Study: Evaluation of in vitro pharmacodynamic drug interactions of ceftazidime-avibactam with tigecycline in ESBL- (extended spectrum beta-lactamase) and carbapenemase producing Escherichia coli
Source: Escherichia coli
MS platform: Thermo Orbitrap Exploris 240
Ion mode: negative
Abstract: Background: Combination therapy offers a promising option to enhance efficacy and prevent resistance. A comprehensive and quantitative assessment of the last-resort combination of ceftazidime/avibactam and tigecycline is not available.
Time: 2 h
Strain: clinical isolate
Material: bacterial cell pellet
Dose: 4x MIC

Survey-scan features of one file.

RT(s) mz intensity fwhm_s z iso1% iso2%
321 282.252 1.8e5 133 1 10 -
321 159.887 1.1e5 56 - - -
322 197.852 2.2e6 4 - - -
323 146.966 1.7e6 3 - - -
323 141.017 1.4e6 18 - - -
323 136.863 4.2e5 12 - - -
324 106.041 4.0e5 3 - - -
324 61.018 2.1e6 11 - - -
326 170.833 1.5e6 19 - - -
326 224.871 3.4e5 28 1 10 -
326 182.922 2.2e5 20 - - -
328 247.843 2.0e5 21 - - -
328 176.826 9.4e4 9 - - -
328 201.848 4.4e5 29 - - -
328 226.870 1.3e5 28 - - -
329 222.874 3.6e5 29 - - -
329 274.093 3.8e5 9 1 12 -
329 147.947 9.1e4 58 - - -
330 337.089 2.8e5 9 1 13 -
331 245.845 2.0e5 21 - - -
332 227.140 3.8e5 18 1 12 -
333 141.017 1.3e6 6 - - -
334 73.030 5.7e5 5 - - -
335 200.850 1.0e5 29 - - -
336 61.018 2.0e6 4 - - -
336 179.038 1.1e5 6 - - -
337 176.826 1.1e5 12 - - -
338 146.966 2.0e6 16 - - -
338 172.832 2.1e5 42 - - -
339 155.010 5.1e5 4 1 7 -
339 343.166 1.3e5 11 - - -
339 137.101 1.2e5 6 - - -
339 295.094 1.0e5 14 - - -
339 219.108 6.6e5 14 - - -
339 73.030 5.3e5 9 - - -
339 111.020 3.5e5 12 1 7 -
339 239.988 1.6e5 7 - - -
339 101.025 1.2e5 47 - - -
339 299.987 8.6e4 14 - - -
340 136.863 4.1e5 6 - - -
340 295.264 1.3e5 131 - - -
340 136.108 1.3e5 11 1 15 26
340 313.172 1.3e5 9 - - -
340 397.152 9.1e4 9 - - -
341 61.018 2.1e6 2 - - -
341 170.833 1.4e6 4 - - -
341 155.010 5.5e5 5 1 7 -
341 89.024 4.2e5 70 - - -
341 272.969 2.8e5 12 1 8 39
341 270.971 2.6e5 12 - - -
341 297.198 1.8e5 10 - - -
341 297.990 1.0e5 12 - - -
341 357.207 9.6e4 8 - - -
341 321.057 9.0e4 12 1 23 61
341 132.868 1.7e6 9 - - -
341 170.092 8.3e5 2 - - -
341 136.101 7.5e5 11 - - -
341 235.082 3.0e5 13 - - -
341 279.116 2.4e5 12 - - -
341 176.827 9.8e4 3 - - -
342 146.966 2.2e6 3 - - -
342 319.061 1.6e5 12 - - -
342 179.038 1.2e5 11 - - -
342 156.912 1.0e5 61 - - -
343 162.940 9.5e4 27 - - -
343 137.083 9.0e4 7 - - -
344 195.855 2.0e6 8 - - -
344 170.833 1.6e6 6 1 5 46
344 168.836 9.9e5 41 - - -
344 174.829 2.9e5 45 - - -
344 61.018 2.1e6 5 - - -
344 174.827 1.2e5 44 - - -
345 136.863 4.8e5 7 - - -
346 61.018 2.0e6 3 - - -
347 123.902 3.9e5 57 - - -
348 132.868 2.2e6 10 - - -
348 170.092 7.8e5 7 - - -
349 141.017 1.3e6 4 - - -
349 231.979 1.2e5 75 - - -
351 61.018 1.9e6 2 - - -
351 180.924 8.3e5 11 - - -
351 60.018 9.3e4 6 - - -
351 240.970 9.6e5 82 1 8 55
351 182.922 3.5e5 17 - - -
351 184.919 1.1e5 17 - - -
352 83.025 4.1e5 36 - - -
352 244.965 3.5e5 83 - - -
353 61.018 2.0e6 2 - - -
353 156.991 5.2e5 88 - - -
353 147.066 1.1e5 16 - - -
353 179.038 1.1e5 3 - - -
353 155.874 1.1e5 24 - - -
354 61.018 2.0e6 7 - - -
354 89.024 6.0e5 9 - - -
354 138.860 1.1e5 45 - - -
354 132.868 2.2e6 3 - - -
356 223.798 1.4e6 32 - - -
356 225.796 6.5e5 32 - - -
356 162.077 1.1e5 13 - - -
357 221.801 1.0e6 36 1 1 -
358 83.025 3.4e5 4 - - -
358 243.967 8.9e4 65 1 11 -
358 234.976 3.8e5 77 - - -
358 102.056 2.0e5 12 - - -
358 75.009 1.1e5 37 - - -
358 217.120 1.0e5 12 - - -
358 179.038 9.7e4 6 - - -
358 213.125 9.4e4 14 - - -
359 176.093 2.1e6 12 1 7 -
359 227.794 1.6e5 40 - - -
360 89.024 7.3e5 19 - - -
361 61.018 2.0e6 6 - - -
361 136.863 5.7e5 16 - - -
361 201.026 1.6e6 89 1 7 -
361 134.865 1.0e6 72 - - -
361 73.030 4.5e5 5 - - -
362 236.971 1.5e5 67 - - -
362 187.109 1.4e5 8 1 12 -
363 180.924 6.6e5 3 - - -
364 217.003 8.0e5 79 - - -
364 235.974 3.1e5 115 - - -
364 202.026 2.1e5 70 - - -
365 130.088 2.7e5 29 - - -
366 61.018 2.1e6 8 - - -
366 187.010 1.3e5 104 - - -
366 78.919 1.2e5 2 - - -
366 80.917 1.1e5 3 - - -
366 197.852 2.3e6 2 1 6 -
367 269.746 2.4e5 7 - - -
367 171.834 1.5e5 3 - - -
367 222.874 1.2e5 6 - - -
368 61.018 2.1e6 3 - - -
368 267.748 3.4e5 7 - - -
368 265.750 1.7e5 7 - - -
368 247.796 1.4e5 6 - - -
368 226.871 1.1e5 6 - - -
368 241.802 1.6e6 6 1 6 78
368 239.805 9.5e5 6 - - -
368 245.798 3.9e5 6 - - -
368 285.752 2.8e5 4 - - -
368 148.044 2.5e5 4 - - -
368 176.826 2.4e5 4 - - -
369 212.786 1.7e6 6 - - -
369 224.763 1.5e6 6 - - -
369 218.778 1.0e6 6 1 10 39
369 220.767 8.7e5 6 - - -
369 262.728 7.1e5 4 1 6 39
369 256.735 4.4e5 5 - - -
369 169.850 4.3e5 7 - - -
369 167.852 3.1e5 7 - - -
369 226.761 3.1e5 6 - - -
369 287.750 2.3e5 5 - - -
369 304.680 1.7e5 4 - - -
369 171.848 1.4e5 6 - - -
369 306.678 1.3e5 4 - - -
369 289.748 1.1e5 5 - - -
369 283.754 1.1e5 4 - - -
369 377.822 8.8e4 5 - - -
369 222.765 2.0e6 6 - - -
369 258.733 1.2e6 4 1 3 100
369 78.919 2.8e5 6 - - -
369 80.917 2.7e5 6 - - -
369 302.683 1.2e5 4 - - -
370 61.018 2.1e6 2 - - -
370 176.818 1.9e6 9 - - -
371 333.872 4.1e5 6 1 6 73
371 331.874 2.8e5 6 - - -
371 203.023 2.1e5 84 - - -
371 180.813 1.0e6 9 - - -
371 182.811 2.5e5 9 - - -
371 337.867 1.3e5 6 - - -
372 282.085 1.8e6 7 1 10 -
372 176.826 2.9e5 4 - - -
372 345.081 1.2e5 7 - - -
373 136.863 3.7e5 6 - - -
373 162.940 1.0e5 18 - - -
373 154.060 1.4e5 2 - - -
374 297.244 1.8e5 130 - - -
375 137.105 1.1e6 6 - - -
375 252.035 1.9e5 16 - - -
375 648.339 9.0e4 13 1 46 -
376 156.054 4.4e5 11 - - -
376 239.035 3.5e5 13 - - -
376 347.079 1.6e5 9 - - -
376 316.941 1.3e5 10 1 13 51
376 407.013 1.1e5 8 - - -
376 289.922 1.9e6 9 1 7 48
376 287.925 1.5e6 9 - - -
376 148.044 1.1e6 10 1 5 4
376 136.863 6.2e5 6 - - -
376 172.832 4.5e5 16 - - -
376 293.917 3.8e5 9 - - -
376 283.908 2.1e5 9 - - -
376 153.061 1.9e5 10 - - -
376 281.911 1.7e5 10 - - -
376 356.172 1.6e5 13 1 23 -
376 314.944 1.4e5 11 - - -
376 212.016 1.1e5 14 - - -
376 105.051 9.9e4 13 - - -
376 288.918 9.1e4 9 - - -
